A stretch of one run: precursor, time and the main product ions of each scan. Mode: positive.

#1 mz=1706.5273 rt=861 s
strong (>30%): 577.5192 576.5068 575.5033 549.4885
medium (5-30%): 604.5367 603.5342 602.5206 601.5192 578.5227 550.4903 265.2523 135.1168 123.1170 121.1015

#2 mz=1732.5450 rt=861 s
strong (>30%): 603.5352 602.5223 601.5192 577.5187 576.5071 575.5035
medium (5-30%): 604.5378 578.5239 550.4902 549.4895 265.2523 135.1168 123.1170 121.1015

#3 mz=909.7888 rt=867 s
strong (>30%): 909.7882 627.5353 553.4987 289.2531 135.1167 121.1014 109.1017 97.1019 95.0861 93.0706 83.0862 81.0705 69.0705 67.0548

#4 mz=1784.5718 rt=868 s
strong (>30%): 627.5350 603.5346 602.5225 601.5193 577.5194 575.5041
medium (5-30%): 629.5518 628.5375 604.5387 599.5052 578.5219 576.5064 265.2529 135.1169

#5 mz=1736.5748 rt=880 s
strong (>30%): 604.5382 603.5348 578.5231 577.5190
medium (5-30%): 265.2527 135.1173 121.1016
weak (<5%): 247.2419 239.2369 149.1325 123.1170

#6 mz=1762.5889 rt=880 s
strong (>30%): 604.5383 603.5347 577.5187
medium (5-30%): 578.5227 265.2529 135.1169 121.1014
weak (<5%): 575.5056 339.2876 247.2411 149.1323 123.1167

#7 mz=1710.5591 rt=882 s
strong (>30%): 603.5347 578.5224 577.5190
medium (5-30%): 604.5382 552.5067 551.5035 265.2525 239.2368
weak (<5%): 135.1167 123.1172 121.1011

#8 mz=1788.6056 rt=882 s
strong (>30%): 629.5505 604.5388 603.5350
medium (5-30%): 632.5689 631.5659 630.5551 605.5504 602.5226 601.5198 578.5240 577.5194 575.5044 265.2526 135.1168

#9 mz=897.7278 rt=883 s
strong (>30%): 729.5928 710.0646 600.5082 417.3517 109.1015 81.0705 69.0312 67.0553

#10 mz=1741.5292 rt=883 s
strong (>30%): 882.7599 881.7570
medium (5-30%): 908.7758 907.7719 625.5164 603.5344 599.5015 578.5234 577.5182
weak (<5%): 626.5228 604.5377 600.5072 579.5275

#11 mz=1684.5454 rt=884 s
strong (>30%): 578.5227 577.5192 551.5034
medium (5-30%): 603.5349 552.5065 265.2531 239.2367
weak (<5%): 604.5369 135.1167 123.1169 121.1013

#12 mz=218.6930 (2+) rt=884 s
strong (>30%): 335.1886 177.7446 89.5699 83.7504 65.8668 60.6481 59.1419 57.2649

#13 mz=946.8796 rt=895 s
strong (>30%): 88.1126
medium (5-30%): 302.2047

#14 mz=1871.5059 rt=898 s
strong (>30%): 359.0288 355.0703 299.0620 285.0096 239.0951 225.0432 167.0556 149.0451
medium (5-30%): 360.0292 356.0707 300.0626 240.0961 226.0435 221.0846

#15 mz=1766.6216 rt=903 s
strong (>30%): 606.5546 605.5500 579.5345 577.5186
medium (5-30%): 632.5744 631.5650 607.5646 604.5371 603.5345 580.5407 578.5239 575.5049 265.2528 135.1168

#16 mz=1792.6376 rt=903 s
strong (>30%): 632.5689 631.5662 606.5538 605.5499 603.5342 577.5190
medium (5-30%): 633.5800 604.5386 601.5165 579.5343 578.5229 575.5015 265.2515 135.1164

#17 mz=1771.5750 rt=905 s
strong (>30%): 910.7910 909.7878 884.7762 883.7727
medium (5-30%): 936.7994 935.8116 653.5457 627.5342 605.5584 599.5013
weak (<5%): 628.5349 625.5139 601.5155 577.5170

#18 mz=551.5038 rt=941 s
strong (>30%): 551.5013 109.1015 95.0860 85.1017 83.0861 81.0704 71.0862 57.0706
medium (5-30%): 495.2653 239.2374 123.1168 97.1017 69.0706 67.0548

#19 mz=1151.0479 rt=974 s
strong (>30%): 102.1281

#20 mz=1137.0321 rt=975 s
strong (>30%): 88.1126

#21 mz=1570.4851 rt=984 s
strong (>30%): 163.1484 161.1328 149.1327 135.1168 123.1169 121.1015 119.0855 109.1016
medium (5-30%): 189.1641 177.1636 175.1476 147.1166 137.1320 133.1013

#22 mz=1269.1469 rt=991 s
strong (>30%): 1269.1458
weak (<5%): 707.7996 696.5150 449.8869 369.3569 302.1595 95.0859 88.1124

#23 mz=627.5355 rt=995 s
strong (>30%): 627.5319 341.3052 119.0857 109.1017 95.0860 93.0704 91.0549 85.1017 81.0705 79.0549 71.0862 69.0705 67.0550 57.0706

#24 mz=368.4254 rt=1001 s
strong (>30%): 368.4252
weak (<5%): 60.0814

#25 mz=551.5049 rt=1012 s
strong (>30%): 551.5020 109.1016 95.0862 85.1018 83.0863 81.0706 71.0863 57.0707
medium (5-30%): 439.2027 239.2369 123.1171 97.1018 69.0707 67.0551

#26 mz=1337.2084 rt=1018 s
strong (>30%): 1337.2073
weak (<5%): 856.6849 723.3275 705.5623 302.1542 135.1168 95.0859

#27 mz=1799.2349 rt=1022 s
strong (>30%): 334.2386 304.2274 126.0553
medium (5-30%): 887.6180 886.6176 560.4278 450.2278 432.2179 352.2493 335.2415 305.2300 276.2326 242.0430 209.1902

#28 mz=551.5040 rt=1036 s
strong (>30%): 551.5016 109.1015 95.0859 85.1017 81.0704 71.0861 57.0706
medium (5-30%): 239.2362 214.9326 123.1170 97.1015 83.0860 69.0705 67.0549

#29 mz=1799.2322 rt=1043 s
strong (>30%): 334.2372 304.2270 209.1898 126.0551
medium (5-30%): 887.6172 886.6172 560.4291 451.2263 450.2247 432.2150 335.2401 305.2299 276.2318 242.0421

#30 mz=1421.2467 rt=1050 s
strong (>30%): 1421.2462 1169.3740 748.6112 686.8093 568.7186 486.3304 302.2102 212.8892 206.9120 109.1016

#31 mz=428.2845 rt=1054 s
strong (>30%): 428.2842
weak (<5%): 372.2202 325.3292 216.3475

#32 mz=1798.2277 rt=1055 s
strong (>30%): 334.2380 304.2270
medium (5-30%): 886.6159 658.4033 560.4324 450.2250 432.2144 352.2486 322.2374 276.2316 242.0405 209.1902 126.0549
weak (<5%): 144.0653

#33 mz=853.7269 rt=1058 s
strong (>30%): 853.7198
medium (5-30%): 597.4819 580.5322 579.5323 575.5023 573.4799 109.1018 95.0858 83.0861 81.0703 71.0860 69.0705 67.0548 60.9989

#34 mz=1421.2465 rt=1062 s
strong (>30%): 1367.7284 945.0934 374.0969 336.8446 336.6699 125.8489

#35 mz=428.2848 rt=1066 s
strong (>30%): 428.2842
weak (<5%): 372.2231 216.3556

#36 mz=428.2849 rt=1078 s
strong (>30%): 428.2844
weak (<5%): 372.2210 333.1472 302.1581 60.9984

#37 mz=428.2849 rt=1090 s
strong (>30%): 428.2844
weak (<5%): 403.0648 372.2218 215.7457

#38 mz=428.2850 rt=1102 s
strong (>30%): 428.2851
weak (<5%): 372.2230 336.2293 215.7595

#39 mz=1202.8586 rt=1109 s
strong (>30%): 675.4891 425.3113 322.2130 302.1613 298.2116 224.1646 210.1476 199.1445 171.1493 166.1225 156.1018 142.0862 114.0913 100.1125

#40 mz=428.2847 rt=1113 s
strong (>30%): 428.2844
weak (<5%): 372.2228 215.7459

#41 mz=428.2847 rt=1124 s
strong (>30%): 428.2844
weak (<5%): 372.2222 302.2045 60.9957

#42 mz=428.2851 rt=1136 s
strong (>30%): 428.2849
weak (<5%): 372.2222 210.0177 172.9989 95.8985 68.0895 60.9983 60.9953

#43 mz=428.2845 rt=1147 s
strong (>30%): 428.2844
weak (<5%): 372.2215 369.3531 256.9816 215.7617 177.8380

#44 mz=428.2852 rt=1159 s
strong (>30%): 428.2851
weak (<5%): 372.2220 60.9987 60.8966

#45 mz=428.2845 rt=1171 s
strong (>30%): 428.2843
weak (<5%): 372.2226 215.7667 54.9757

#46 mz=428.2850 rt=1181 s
strong (>30%): 428.2848
weak (<5%): 372.2227 338.3971 214.8487 60.9738 60.9707

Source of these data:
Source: Mus musculus
Acquired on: Thermo Q Exactive HF-X Orbitrap
Run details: method: reversed phase C18 lipidomics, positive/negative switching; extract: water/methanol/MTBE liquid-liquid partition; strain: C57BL/6J; genotype: p53 K316P mutant; material: liver; experimental factor(s): p53 K316P m/m
Title: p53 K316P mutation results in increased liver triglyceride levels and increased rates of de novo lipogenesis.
